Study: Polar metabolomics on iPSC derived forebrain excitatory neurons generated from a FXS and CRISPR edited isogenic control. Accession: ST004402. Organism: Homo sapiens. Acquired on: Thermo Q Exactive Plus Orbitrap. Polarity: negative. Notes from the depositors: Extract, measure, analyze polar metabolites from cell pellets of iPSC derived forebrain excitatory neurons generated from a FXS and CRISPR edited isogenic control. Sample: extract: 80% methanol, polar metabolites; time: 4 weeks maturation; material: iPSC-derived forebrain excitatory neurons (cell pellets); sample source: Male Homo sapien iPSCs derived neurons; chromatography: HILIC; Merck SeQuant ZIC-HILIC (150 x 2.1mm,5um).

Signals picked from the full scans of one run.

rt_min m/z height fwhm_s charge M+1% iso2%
5.34 215.082 1.5e5 15 - - -
5.34 133.065 1.3e5 254 - - -
5.37 215.064 5.3e4 7 - - -
5.37 71.012 5.1e4 17 - - -
5.37 128.071 3.2e4 6 - - -
5.39 103.039 5.9e4 25 - - -
5.39 247.938 3.4e4 6 - - -
5.39 117.054 3.0e4 6 - - -
5.44 106.036 5.9e4 9 - - -
5.44 195.067 5.3e4 17 - - -
5.44 145.059 5.2e4 9 - - -
5.44 217.084 5.0e4 17 - - -
5.44 192.088 4.9e4 10 - - -
5.44 121.003 4.8e4 12 - - -
5.44 188.046 4.7e4 14 - - -
5.44 175.025 4.3e4 9 - - -
5.44 176.065 4.2e4 17 - - -
5.44 124.059 4.0e4 14 - - -
5.44 83.032 3.5e4 13 - - -
5.44 163.070 3.5e4 12 - - -
5.44 153.066 3.4e4 7 - - -
5.44 204.052 3.4e4 6 - - -
5.44 103.029 3.3e4 10 - - -
5.44 209.067 3.2e4 6 - - -
5.47 100.998 5.9e4 9 - - -
5.47 168.041 5.8e4 10 - - -
5.47 109.003 5.7e4 13 - - -
5.47 137.054 5.6e4 12 - - -
5.47 222.063 5.6e4 4 - - -
5.47 273.076 5.4e4 10 - - -
5.47 251.032 5.3e4 10 - - -
5.47 201.041 5.1e4 12 - - -
5.47 126.055 5.0e4 12 - - -
5.47 194.056 5.0e4 7 - - -
5.47 139.061 4.6e4 9 - - -
5.47 73.016 4.5e4 9 - - -
5.47 93.027 4.4e4 10 - - -
5.47 208.062 4.4e4 6 - - -
5.47 72.008 4.3e4 14 - - -
5.47 190.081 4.3e4 19 - - -
5.47 174.086 3.7e4 12 - - -
5.47 93.019 3.6e4 10 - - -
5.47 160.087 3.1e4 13 - - -
5.49 107.037 1.2e5 6 - - -
5.49 243.899 7.6e4 9 - - -
5.49 170.071 5.4e4 17 - - -
5.49 174.030 4.8e4 9 - - -
5.49 245.895 3.6e4 6 - - -
5.51 344.051 3.6e4 6 - - -
5.51 244.897 3.5e4 7 - - -
5.51 200.173 3.0e4 7 - - -
5.52 281.051 2.1e5 9 1 9 -
5.52 344.034 3.2e4 6 - - -
5.54 218.054 9.9e4 13 - - -
5.54 214.109 5.4e4 13 - - -
5.54 123.066 5.3e4 10 - - -
5.54 125.071 5.0e4 19 - - -
5.54 163.050 4.8e4 23 - - -
5.54 199.081 4.4e4 9 - - -
5.54 123.038 4.1e4 13 - - -
5.54 582.150 3.7e4 6 - - -
5.54 162.041 3.2e4 13 - - -
5.54 211.062 3.0e4 6 - - -
5.56 165.018 4.0e4 9 - - -
5.56 236.079 3.0e4 20 - - -
5.57 456.154 8.6e4 32 - - -
5.61 197.069 1.8e5 20 - - -
5.61 117.020 1.4e5 4 - - -
5.61 259.068 1.1e5 10 - - -
5.61 295.998 6.9e4 24 - - -
5.61 757.254 5.8e4 10 - - -
5.61 196.160 4.5e4 7 - - -
5.61 208.072 3.5e4 7 - - -
5.64 237.068 3.6e4 9 - - -
5.66 93.044 9.9e4 30 - - -
5.66 151.070 5.5e4 9 - - -
5.66 73.016 3.3e4 7 - - -
5.66 237.061 5.7e4 10 - - -
5.70 226.073 1.4e5 6 - - -
5.70 237.053 8.7e4 12 - - -
5.70 393.153 8.4e4 13 - - -
5.70 190.081 4.7e4 6 - - -
5.70 237.136 4.2e4 11 - - -
5.71 255.100 1.1e5 19 - - -
5.71 237.114 6.9e4 11 - - -
5.71 251.070 4.0e4 15 - - -
5.73 237.065 6.3e4 10 - - -
5.73 260.077 6.2e4 25 - - -
5.73 149.071 5.8e4 21 - - -
5.73 176.065 4.9e4 6 - - -
5.73 113.023 3.8e4 10 - - -
5.75 117.019 2.1e5 4 - - -
5.75 227.104 1.1e5 9 - - -
5.75 230.068 9.4e4 6 - - -
5.75 79.953 9.3e4 17 - - -
5.75 107.060 8.2e4 13 - - -
5.75 227.068 7.8e4 7 - - -
5.75 192.077 6.6e4 6 - - -
5.75 214.110 6.2e4 13 - - -
5.75 108.044 5.8e4 104 - - -
